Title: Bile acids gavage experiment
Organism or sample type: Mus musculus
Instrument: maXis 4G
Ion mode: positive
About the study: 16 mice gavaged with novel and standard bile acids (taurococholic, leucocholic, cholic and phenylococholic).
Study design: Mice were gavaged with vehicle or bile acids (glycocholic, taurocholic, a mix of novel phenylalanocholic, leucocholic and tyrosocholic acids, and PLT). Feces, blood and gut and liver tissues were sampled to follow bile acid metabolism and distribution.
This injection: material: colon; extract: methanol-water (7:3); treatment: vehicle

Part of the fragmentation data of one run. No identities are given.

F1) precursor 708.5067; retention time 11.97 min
strong (>30%): 551.3261 607.3860 495.2599 663.4503
medium (5-30%): 552.3318 639.4986 608.3917 664.4514 496.2745 553.3340

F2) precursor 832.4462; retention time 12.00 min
strong (>30%): 226.9477
medium (5-30%): 173.0779 158.9628 560.5043 293.1488 294.9358 258.1494 561.4996 124.0893 269.1303

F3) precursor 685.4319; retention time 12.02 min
strong (>30%): 685.4327

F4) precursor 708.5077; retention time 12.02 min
strong (>30%): 607.3889 663.4496 551.3260 495.2621 664.4531 552.3275 608.3889
medium (5-30%): 496.2689 609.3959 665.4598

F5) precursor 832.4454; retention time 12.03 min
strong (>30%): 226.9517
medium (5-30%): 173.0753 560.4963 158.9609 295.1492 294.9384 295.1156 172.2084 175.1536 205.1464

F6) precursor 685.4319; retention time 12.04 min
strong (>30%): 685.4326

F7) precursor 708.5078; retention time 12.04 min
strong (>30%): 551.3260 607.3886 663.4517 495.2619 664.4544 608.3900 552.3280
medium (5-30%): 496.2705 553.3309 439.2011

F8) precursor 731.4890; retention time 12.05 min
strong (>30%): 687.4403 686.4401
medium (5-30%): 688.4437 561.4982 665.4994
weak (<5%): 689.4434 685.4362 666.5214 191.0264

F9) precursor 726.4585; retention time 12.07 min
strong (>30%): 685.4329 686.4370
medium (5-30%): 687.4389

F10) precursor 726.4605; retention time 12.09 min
strong (>30%): 685.4328 686.4368
medium (5-30%): 687.4404

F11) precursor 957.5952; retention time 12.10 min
strong (>30%): 295.1464 226.9495
medium (5-30%): 296.1518 293.1315 293.1631 686.4420 90.9785 299.1783 685.4531 291.1933

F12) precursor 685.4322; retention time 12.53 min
strong (>30%): 685.4308 615.4964
medium (5-30%): 616.5007 90.9762 179.0689
weak (<5%): 339.1261 413.1780 239.1157 253.1385 107.0459

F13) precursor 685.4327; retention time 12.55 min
strong (>30%): 685.4359 615.4924 616.5022
medium (5-30%): 617.5168 253.1143 325.1930 683.3535 249.0681 618.5237 125.0847

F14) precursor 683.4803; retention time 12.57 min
strong (>30%): 615.4941 616.4998
medium (5-30%): 617.4979 341.1558 249.1037 221.1121
weak (<5%): 401.1868 339.0953 313.1555 381.1836

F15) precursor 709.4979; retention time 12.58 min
strong (>30%): 641.5102
medium (5-30%): 642.5061 643.5232 551.3302 607.3973 552.3370 339.1374 644.5202 664.4460 495.2580

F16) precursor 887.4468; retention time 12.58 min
strong (>30%): 226.9502
medium (5-30%): 158.9616 135.0003 123.0439 270.9852 238.9501 405.1862 429.2686 885.7483 351.1685

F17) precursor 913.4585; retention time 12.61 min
strong (>30%): 226.9507
medium (5-30%): 294.9331 158.9652 229.0089
weak (<5%): 641.5195

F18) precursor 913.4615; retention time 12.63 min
strong (>30%): 226.9506
medium (5-30%): 158.9632 227.9561 294.9309 311.1079 265.1430 485.1814 911.8197 398.3307 483.2320

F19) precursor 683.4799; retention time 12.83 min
strong (>30%): 615.4947 616.4940
medium (5-30%): 617.5020 181.0758 123.0412 307.1447 303.2418 608.3831 335.2553 337.2706

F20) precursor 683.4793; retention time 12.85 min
strong (>30%): 615.4954 616.4956
medium (5-30%): 617.4999 181.0858 237.1149 251.1187 495.2664 409.2320 379.1733 303.2239

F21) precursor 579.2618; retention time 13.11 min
strong (>30%): 511.2761 164.9206 465.2299 512.2755
medium (5-30%): 142.9374 466.2341 170.9747 181.0867 137.0584 509.2701

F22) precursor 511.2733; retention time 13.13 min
strong (>30%): 170.9781 511.2749 465.2301
medium (5-30%): 124.9394 466.2381 142.9375 227.0059 283.2662 193.0852 464.2270

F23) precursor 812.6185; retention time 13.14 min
strong (>30%): 184.0708
medium (5-30%): 812.6191 511.2695 164.9155 186.0656 439.2180
weak (<5%): 279.1544 291.1505 592.7755 93.0678

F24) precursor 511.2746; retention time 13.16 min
strong (>30%): 511.2752 170.9785 465.2336 124.9394
medium (5-30%): 466.2334 227.0106 142.9458 509.2556 123.0464 253.1068

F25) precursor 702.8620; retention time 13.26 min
strong (>30%): 226.9506
medium (5-30%): 362.9248 158.9627 497.2600 430.9150 294.9388

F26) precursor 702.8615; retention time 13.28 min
strong (>30%): 226.9496
medium (5-30%): 362.9226 158.9634 430.9062 294.9388
weak (<5%): 497.2565 90.9793

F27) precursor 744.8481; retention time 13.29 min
strong (>30%): 200.9515 336.9273 226.9511
medium (5-30%): 404.9143 184.0731 472.8976 378.9139 158.9606 420.8882 270.9817

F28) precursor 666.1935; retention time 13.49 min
strong (>30%): 622.0255
medium (5-30%): 551.2028 623.0280 552.1997 543.2484
weak (<5%): 539.2794 533.1769 516.1750 558.0150 624.0316

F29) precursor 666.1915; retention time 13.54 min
strong (>30%): 622.0269
medium (5-30%): 623.0300 551.2012
